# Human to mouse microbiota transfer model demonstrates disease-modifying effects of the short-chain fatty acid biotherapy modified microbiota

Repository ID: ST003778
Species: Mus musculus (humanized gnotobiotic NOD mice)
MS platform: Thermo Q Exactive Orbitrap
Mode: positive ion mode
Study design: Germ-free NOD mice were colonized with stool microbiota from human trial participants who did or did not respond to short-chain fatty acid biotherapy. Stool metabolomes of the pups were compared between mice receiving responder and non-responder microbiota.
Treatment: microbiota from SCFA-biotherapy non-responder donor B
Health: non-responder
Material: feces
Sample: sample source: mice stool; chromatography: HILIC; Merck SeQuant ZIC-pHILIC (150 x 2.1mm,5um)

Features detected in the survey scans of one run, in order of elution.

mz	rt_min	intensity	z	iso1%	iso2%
231.1344	9.66	1.6e6	-	-	-
100.0394	9.66	1.6e6	-	-	-
235.1083	9.66	1.5e6	-	-	-
436.1839	9.68	2.8e6	-	-	-
250.1078	9.68	2.4e6	-	-	-
228.1235	9.68	2.2e6	-	-	-
164.0922	9.68	1.8e6	-	-	-
360.2135	9.68	1.4e6	-	-	-
377.1348	9.68	1.3e6	-	-	-
249.0863	9.68	1.3e6	-	-	-
415.1749	9.68	1.3e6	-	-	-
317.1348	9.68	1.1e6	-	-	-
387.2719	9.69	2.2e6	-	-	-
370.1627	9.69	1.6e6	-	-	-
362.1811	9.69	1.4e6	-	-	-
212.1400	9.69	1.3e6	-	-	-
238.0827	9.71	2.5e6	-	-	-
345.1655	9.71	2.1e6	-	-	-
206.0826	9.71	1.1e6	-	-	-
258.1337	9.72	5.7e6	-	-	-
247.1086	9.72	4.7e6	-	-	-
257.0856	9.72	2.7e6	-	-	-
177.0664	9.72	1.8e6	-	-	-
239.1142	9.72	1.7e6	-	-	-
352.1596	9.72	1.3e6	-	-	-
404.1551	9.74	1.5e6	-	-	-
310.1142	9.74	1.5e6	-	-	-
217.0717	9.75	2.3e6	-	-	-
416.1550	9.75	2.1e6	-	-	-
134.0815	9.75	1.5e6	-	-	-
210.1131	9.77	2.9e6	-	-	-
344.1831	9.77	1.8e6	-	-	-
421.1613	9.77	1.3e6	-	-	-
160.0742	9.77	1.2e6	-	-	-
300.1070	9.77	1.2e6	-	-	-
170.0929	9.77	1.1e6	-	-	-
260.0670	9.78	5.9e6	1	15	-
586.1773	9.78	3.4e6	-	-	-
239.1031	9.78	2.6e6	-	-	-
276.1082	9.78	2.3e6	-	-	-
